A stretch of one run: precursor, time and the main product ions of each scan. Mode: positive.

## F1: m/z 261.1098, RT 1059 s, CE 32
(202.869 32); (217.039 44)
(218.868 22); (219.876 28)
(220.878 100); (247.053 53)

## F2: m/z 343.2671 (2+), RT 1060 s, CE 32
(80.948 25); (162.125 6)
(200.880 11); (214.967 9)
(240.232 37); (276.949 8)
(283.264 13); (284.266 100)
(294.959 14); (312.966 9)
(314.970 8); (329.174 8)
(463.760 7)

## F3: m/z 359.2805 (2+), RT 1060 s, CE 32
(57.071 75); (71.086 47)
(80.948 77); (95.085 66)
(189.003 37); (266.979 53)
(301.792 47); (302.777 51)
(341.309 56); (356.221 100)

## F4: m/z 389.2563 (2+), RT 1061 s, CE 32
(80.948 14); (86.096 13)
(93.070 5); (184.073 100)
(184.109 7); (259.003 6)
(286.147 18); (286.647 5)
(287.153 8); (293.152 9)
(346.921 6); (357.150 12)
(363.736 12); (364.240 30)
(364.738 45); (373.740 16)
(380.746 11); (496.232 5)

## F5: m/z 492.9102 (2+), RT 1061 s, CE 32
(252.271 9); (264.269 100)
(265.272 12); (282.278 13)
(474.465 4)

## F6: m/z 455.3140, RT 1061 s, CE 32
(80.948 4); (203.880 3)
(315.162 2); (329.171 3)
(455.317 100)

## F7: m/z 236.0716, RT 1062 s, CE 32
(80.948 14); (82.945 12)
(83.930 18); (105.034 14)
(106.964 15); (107.962 100)
(108.959 16); (119.951 12)
(121.978 11); (125.972 37)
(127.969 11); (130.944 16)
(174.006 73); (175.998 20)
(176.023 35); (189.957 14)
(207.967 20); (221.955 16)

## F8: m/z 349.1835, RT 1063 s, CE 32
(64.978 1); (139.016 2)
(199.870 1); (200.139 1)
(200.879 4); (216.873 3)
(218.888 3); (272.981 6)
(302.946 4); (312.258 1)
(320.958 6); (349.182 100)

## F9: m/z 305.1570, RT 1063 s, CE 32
(51.940 7); (67.935 12)
(84.938 4); (201.866 14)
(202.873 32); (203.880 10)
(216.889 6); (217.857 3)
(218.868 37); (219.876 14)
(220.884 51); (221.884 5)
(230.867 4); (234.901 7)
(242.905 7); (277.853 3)
(290.963 14); (305.158 100)

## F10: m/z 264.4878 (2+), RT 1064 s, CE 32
(57.935 10); (74.937 12)
(82.065 57); (96.081 15)
(96.937 12); (146.975 17)
(209.878 13); (210.878 10)
(220.444 23); (227.452 100)
(227.952 28); (229.448 12)
(234.459 47); (234.959 17)
(236.457 46); (236.956 14)
(243.464 13); (289.923 14)

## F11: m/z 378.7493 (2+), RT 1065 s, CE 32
(57.070 66); (69.034 33)
(71.086 27); (85.029 81)
(85.101 20); (95.086 18)
(97.029 100); (127.040 40)
(145.050 49); (177.969 39)
(236.991 31); (237.990 28)
(256.265 40); (264.268 72)
(349.905 48); (350.409 20)
(373.203 31); (378.748 49)

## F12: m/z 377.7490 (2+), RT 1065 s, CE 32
(57.070 49); (71.086 25)
(85.028 30); (174.968 41)
(234.990 61); (256.264 50)
(278.941 33); (296.952 41)
(316.958 27); (328.194 82)
(340.404 37); (340.904 31)
(349.410 100); (349.906 79)
(356.415 26); (358.411 28)
(368.745 29); (370.205 55)

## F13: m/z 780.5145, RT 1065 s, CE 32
(184.073 29); (199.949 10)
(422.197 5); (722.267 5)
(722.555 100)

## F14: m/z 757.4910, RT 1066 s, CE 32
(184.073 4); (264.269 24)
(335.167 5); (339.202 22)
(340.208 13); (357.210 13)
(399.218 100); (411.218 27)
(501.243 6); (577.435 4)

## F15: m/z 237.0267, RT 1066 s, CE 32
(71.049 26); (73.047 17)
(82.944 13); (106.944 56)
(107.051 13); (108.959 95)
(120.958 11); (122.973 10)
(126.968 10); (148.973 14)
(150.989 14); (160.974 10)
(191.019 15); (204.998 11)
(207.067 17); (209.029 14)
(222.953 20); (223.064 100)

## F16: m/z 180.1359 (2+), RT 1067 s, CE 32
(83.930 13); (91.966 10)
(93.946 11); (119.964 12)
(120.980 13); (127.956 48)
(133.977 32); (134.955 9)
(134.978 12); (137.973 9)
(144.959 11); (145.967 100)
(149.023 16); (149.972 11)
(151.988 26); (159.983 15)
(163.039 14); (163.977 42)

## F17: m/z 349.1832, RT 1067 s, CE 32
(80.948 1); (90.976 1)
(139.015 2); (154.864 1)
(199.870 1); (200.880 5)
(215.024 1); (216.873 3)
(218.888 3); (228.873 1)
(272.982 8); (302.785 2)
(302.946 4); (320.958 6)
(349.182 100)

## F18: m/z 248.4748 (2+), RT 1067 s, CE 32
(146.976 44); (147.991 58)
(159.064 92); (163.042 28)
(186.007 35); (187.988 29)
(188.022 100); (189.006 65)
(217.008 34); (220.445 51)
(227.453 90); (227.953 43)
(233.154 53); (234.030 62)
(235.021 42); (236.457 52)
(289.923 30); (302.798 26)

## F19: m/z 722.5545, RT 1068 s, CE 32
(60.081 3); (80.948 2)
(184.073 5); (200.041 1)
(296.792 1); (396.780 1)
(519.038 1); (560.508 1)
(722.555 100)

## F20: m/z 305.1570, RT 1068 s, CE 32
(51.940 7); (67.935 12)
(84.938 4); (102.949 3)
(201.866 14); (202.873 34)
(203.880 11); (216.889 6)
(217.856 3); (218.868 40)
(219.876 14); (220.884 53)
(221.884 4); (230.866 4)
(234.900 8); (242.905 7)
(290.963 15); (305.158 100)

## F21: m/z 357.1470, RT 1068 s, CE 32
(58.065 21); (80.946 33)
(86.095 20); (90.975 20)
(100.110 47); (202.873 100)
(203.877 18); (218.867 63)
(220.884 60); (230.871 19)
(242.899 18); (272.947 23)
(278.934 34); (283.255 34)
(290.963 77); (296.954 84)
(308.974 78); (314.957 41)

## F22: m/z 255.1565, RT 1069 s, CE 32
(59.931 16); (75.936 22)
(76.933 67); (80.047 17)
(80.948 89); (87.081 100)
(98.984 24); (196.958 47)
(200.896 26); (209.016 24)
(211.024 18); (212.879 86)
(216.893 31); (223.096 48)
(227.028 27); (230.892 46)
(241.039 67)

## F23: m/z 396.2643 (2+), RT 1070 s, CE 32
(86.096 13); (125.000 5)
(184.074 100); (259.002 10)
(264.269 5); (293.152 23)
(293.653 5); (294.160 11)
(300.160 7); (370.744 19)
(371.246 29); (371.745 44)
(380.750 10); (387.758 6)
(496.247 6)

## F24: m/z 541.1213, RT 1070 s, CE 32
(157.149 2); (171.992 3)
(304.798 3); (541.121 100)

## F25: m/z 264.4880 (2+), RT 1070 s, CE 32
(74.937 9); (96.937 9)
(128.963 8); (146.975 18)
(209.878 6); (210.878 8)
(218.446 8); (220.444 19)
(226.956 6); (227.451 100)
(227.951 30); (229.449 9)
(234.459 40); (234.961 14)
(236.457 39); (236.953 14)
(243.464 17); (289.918 14)

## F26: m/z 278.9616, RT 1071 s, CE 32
(55.934 10); (72.938 22)
(132.980 10); (149.023 100)
(149.047 9); (150.991 31)
(186.991 24); (190.871 12)
(204.999 37); (206.870 31)
(208.883 46); (217.000 51)
(224.881 15); (235.011 58)
(236.174 9); (247.013 30)
(264.975 13); (265.029 22)

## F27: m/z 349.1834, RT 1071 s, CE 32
(200.879 5); (216.873 6)
(217.872 2); (218.890 5)
(272.980 3); (302.948 6)
(320.960 10); (349.183 100)

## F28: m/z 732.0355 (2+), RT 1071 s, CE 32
(104.107 14); (125.000 6)
(184.073 100); (264.269 11)
(280.263 5); (471.785 9)
(472.284 10); (502.498 9)
(520.509 11); (521.265 23)
(522.265 14); (523.262 5)
(723.027 4); (732.036 34)
(759.499 4)

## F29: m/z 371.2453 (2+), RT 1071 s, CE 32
(86.096 14); (125.000 7)
(184.074 100); (202.874 7)
(256.005 4); (259.001 5)
(264.267 7); (286.932 4)
(293.152 18); (293.655 5)
(294.161 4); (300.160 4)
(304.943 12); (310.932 4)
(311.295 8); (322.953 8)
(362.259 11)

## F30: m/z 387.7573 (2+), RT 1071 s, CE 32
(86.096 14); (93.070 4)
(125.000 6); (184.074 100)
(259.002 12); (264.268 7)
(293.152 19); (293.654 7)
(294.156 13); (300.160 6)
(370.738 7); (371.249 22)
(371.746 37); (372.247 14)
(380.746 5); (496.246 6)

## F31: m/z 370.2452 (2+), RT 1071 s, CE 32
(57.070 5); (79.054 5)
(81.070 6); (86.096 14)
(104.108 5); (184.074 46)
(202.875 8); (237.993 5)
(256.003 42); (264.269 9)
(304.942 12); (310.933 6)
(311.294 40); (322.952 11)
(335.393 6); (370.246 100)
(434.177 7); (493.245 5)

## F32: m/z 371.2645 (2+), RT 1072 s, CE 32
(86.096 16); (125.000 7)
(184.073 100); (202.874 9)
(256.000 5); (259.002 6)
(264.268 9); (293.152 17)
(293.652 6); (294.160 5)
(300.159 7); (304.941 11)
(310.932 7); (322.952 12)
(362.260 12); (371.260 25)

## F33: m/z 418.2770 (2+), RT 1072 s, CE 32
(86.097 13); (125.001 6)
(184.074 100); (185.077 5)
(259.002 7); (264.267 6)
(293.151 15); (293.653 5)
(294.159 14); (300.161 5)
(370.748 15); (371.246 29)
(371.745 37); (372.241 14)
(380.248 8); (380.750 14)
(387.759 5); (496.247 6)

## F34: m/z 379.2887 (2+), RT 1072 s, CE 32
(57.070 10); (86.096 18)
(93.070 12); (95.086 13)
(104.107 16); (184.074 39)
(237.994 9); (256.003 41)
(260.137 10); (264.270 13)
(354.272 13); (363.273 36)
(369.749 16); (370.246 100)
(370.746 33); (372.281 13)
(434.173 13); (493.243 9)

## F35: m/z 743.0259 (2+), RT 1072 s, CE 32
(104.107 51); (146.982 41)
(162.956 23); (184.074 34)
(206.055 30); (264.268 30)
(483.275 30); (521.264 99)
(522.264 100); (523.265 24)
(542.491 89); (543.494 24)
(666.483 75); (667.491 20)
(683.463 46); (725.558 82)
(726.552 29); (743.021 38)

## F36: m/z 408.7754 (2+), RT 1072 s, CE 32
(59.072 20); (86.096 30)
(95.085 28); (100.719 15)
(106.077 17); (177.258 16)
(180.045 63); (180.550 23)
(184.073 100); (256.002 26)
(258.138 22); (264.271 31)
(369.748 19); (370.246 67)
(376.748 52); (385.755 38)
(419.083 17); (493.526 19)

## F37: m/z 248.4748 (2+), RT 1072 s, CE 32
(50.396 21); (60.777 21)
(96.938 31); (146.974 64)
(159.066 71); (188.022 25)
(189.013 23); (208.885 24)
(217.013 25); (220.443 28)
(227.451 100); (227.950 29)
(229.449 32); (233.156 41)
(236.457 48); (236.956 27)
(289.920 23)

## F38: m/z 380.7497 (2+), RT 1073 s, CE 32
(71.868 7); (78.083 9)
(86.096 18); (159.861 8)
(184.073 100); (259.001 10)
(293.151 10); (371.241 14)
(371.749 39); (372.244 10)
(380.748 20)

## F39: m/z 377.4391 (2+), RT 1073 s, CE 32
(202.875 15); (260.931 19)
(278.941 21); (296.954 42)
(298.946 11); (314.963 12)
(316.963 25); (328.402 20)
(328.902 11); (340.405 37)
(340.906 19); (346.916 18)
(347.414 17); (348.912 23)
(349.406 100); (349.908 62)
(356.417 27); (358.416 30)

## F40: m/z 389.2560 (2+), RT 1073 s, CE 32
(57.070 10); (69.069 8)
(81.070 9); (86.096 18)
(91.956 6); (95.166 7)
(96.108 6); (184.073 100)
(185.078 14); (199.095 7)
(287.316 8); (294.652 9)
(295.151 21); (295.652 8)
(296.155 13); (302.155 7)
(373.244 32); (389.260 76)

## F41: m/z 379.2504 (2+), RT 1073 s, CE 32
(57.070 8); (81.070 11)
(86.096 13); (93.070 10)
(95.086 8); (104.107 11)
(184.073 26); (196.931 6)
(237.992 8); (256.003 36)
(264.267 8); (354.271 10)
(363.273 14); (369.745 19)
(370.246 100); (370.747 36)
(372.279 11); (434.175 14)

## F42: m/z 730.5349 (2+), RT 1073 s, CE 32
(104.107 34); (184.073 75)
(211.033 19); (256.004 9)
(264.268 36); (280.263 12)
(361.985 14); (432.242 12)
(461.778 34); (462.281 11)
(470.282 16); (470.782 48)
(471.287 14); (502.499 22)
(519.263 10); (520.508 24)
(730.537 100); (881.487 14)

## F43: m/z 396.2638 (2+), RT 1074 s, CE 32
(57.070 4); (86.096 12)
(125.000 5); (184.073 100)
(259.001 8); (264.268 5)
(293.152 25); (293.651 5)
(294.160 13); (300.159 7)
(370.743 20); (371.245 32)
(371.745 51); (380.749 14)
(496.246 7)

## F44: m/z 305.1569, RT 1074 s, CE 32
(51.940 8); (67.935 13)
(84.938 4); (201.866 14)
(202.873 35); (203.879 12)
(216.891 5); (217.856 3)
(218.868 40); (219.875 15)
(220.884 55); (221.885 6)
(230.867 4); (232.882 3)
(234.900 9); (242.905 7)
(290.963 15); (305.158 100)

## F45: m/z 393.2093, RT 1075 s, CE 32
(149.060 2); (202.867 1)
(266.982 3); (353.179 1)
(393.207 100)

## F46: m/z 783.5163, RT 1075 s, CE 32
(71.073 5); (86.097 39)
(104.107 4); (146.982 40)
(184.074 13); (424.875 6)
(542.491 100); (564.880 4)
(578.886 5); (666.485 58)
(725.279 5); (725.555 72)

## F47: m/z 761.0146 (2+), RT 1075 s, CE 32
(184.073 89); (264.268 21)
(439.914 41); (440.917 14)
(521.261 16); (522.267 40)
(523.259 17); (542.488 38)
(598.892 100); (599.889 74)
(600.886 21); (666.473 42)
(725.558 52); (726.550 20)
(757.857 17); (758.859 19)
(795.471 19); (796.468 36)

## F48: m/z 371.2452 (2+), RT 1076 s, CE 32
(86.096 11); (184.074 60)
(202.874 69); (203.879 10)
(218.869 28); (220.882 36)
(286.933 16); (292.920 22)
(304.941 82); (310.933 54)
(311.295 42); (312.298 18)
(322.952 100); (323.953 13)
(324.951 25); (328.944 15)
(336.972 18); (342.893 13)

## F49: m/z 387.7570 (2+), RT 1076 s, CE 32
(57.070 7); (86.096 17)
(95.085 6); (125.000 8)
(184.036 5); (184.073 100)
(259.005 15); (264.267 9)
(293.154 16); (293.651 7)
(294.157 9); (294.658 6)
(370.734 7); (371.251 27)
(371.748 44); (372.245 14)
(380.752 6); (496.240 10)

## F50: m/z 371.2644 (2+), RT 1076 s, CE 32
(184.073 57); (202.873 58)
(218.868 31); (220.884 30)
(286.933 14); (292.920 19)
(304.941 89); (305.943 13)
(310.933 46); (312.300 18)
(322.952 100); (323.952 11)
(324.949 24); (328.942 13)
(336.967 14); (342.885 10)
(342.960 12); (371.259 29)

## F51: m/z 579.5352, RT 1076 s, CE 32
(55.054 4); (57.070 38)
(67.055 8); (69.070 8)
(71.086 32); (81.070 16)
(83.086 14); (85.101 22)
(95.086 31); (97.101 12)
(99.117 2); (109.101 20)
(111.117 5); (123.117 9)
(137.133 4); (239.237 7)
(267.268 4); (579.535 100)

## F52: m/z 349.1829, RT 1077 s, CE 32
(80.948 1); (139.015 2)
(200.879 5); (201.884 1)
(216.873 4); (218.888 5)
(232.901 1); (255.263 1)
(268.989 1); (272.982 7)
(302.775 2); (302.945 5)
(320.960 7); (334.955 1)
(349.182 100)

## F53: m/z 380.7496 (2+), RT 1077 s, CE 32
(57.070 9); (86.096 19)
(89.492 10); (100.112 100)
(131.001 11); (142.472 9)
(176.930 11); (184.073 74)
(235.026 12); (259.002 12)
(262.034 10); (300.157 11)
(371.254 15); (371.747 20)

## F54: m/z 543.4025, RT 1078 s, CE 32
(60.374 3); (60.381 2)
(146.191 2); (543.401 100)

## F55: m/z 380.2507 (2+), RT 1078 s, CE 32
(57.935 14); (100.112 100)
(184.073 51); (260.474 9)
(299.597 10); (342.812 10)
(370.745 32); (371.742 22)

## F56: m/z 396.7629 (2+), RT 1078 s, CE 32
(86.097 14); (125.000 5)
(159.125 6); (184.074 100)
(259.002 11); (264.269 5)
(293.152 19); (293.655 7)
(294.157 13); (311.211 9)
(370.734 6); (371.246 28)
(371.745 46); (372.246 20)
(380.749 12); (381.250 5)
(387.759 10); (496.246 7)

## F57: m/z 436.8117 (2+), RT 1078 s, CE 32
(68.115 9); (73.188 10)
(86.096 20); (109.348 11)
(152.964 11); (184.073 100)
(293.155 18); (294.150 11)
(302.807 12); (427.309 29)
(427.809 27); (436.815 12)

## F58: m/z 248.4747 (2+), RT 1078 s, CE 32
(96.938 16); (99.044 29)
(116.984 23); (146.975 25)
(147.991 38); (159.066 54)
(170.994 19); (186.008 29)
(188.022 70); (189.005 34)
(220.444 35); (227.453 100)
(229.450 25); (233.155 26)
(234.029 29); (235.016 26)
(236.459 28); (289.919 21)

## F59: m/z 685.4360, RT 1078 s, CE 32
(86.096 2); (100.047 1)
(100.947 1); (184.073 13)
(469.960 1); (685.434 100)

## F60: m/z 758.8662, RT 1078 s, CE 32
(86.096 27); (95.086 7)
(139.090 6); (146.983 11)
(184.074 100); (185.076 9)
(302.793 10); (439.912 18)
(524.854 7); (575.507 55)
(598.892 14); (699.491 22)

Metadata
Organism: Homo sapiens
Mass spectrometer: Thermo Q Exactive HF-X Orbitrap
Sample: birth outcome: Not-live birth; clinical group: low semen quality; material: seminal plasma; chromatography: Reversed phase; Acquity UPLC HSS T3 C18 (100 x 2.1mm, 1.8um)
Dataset: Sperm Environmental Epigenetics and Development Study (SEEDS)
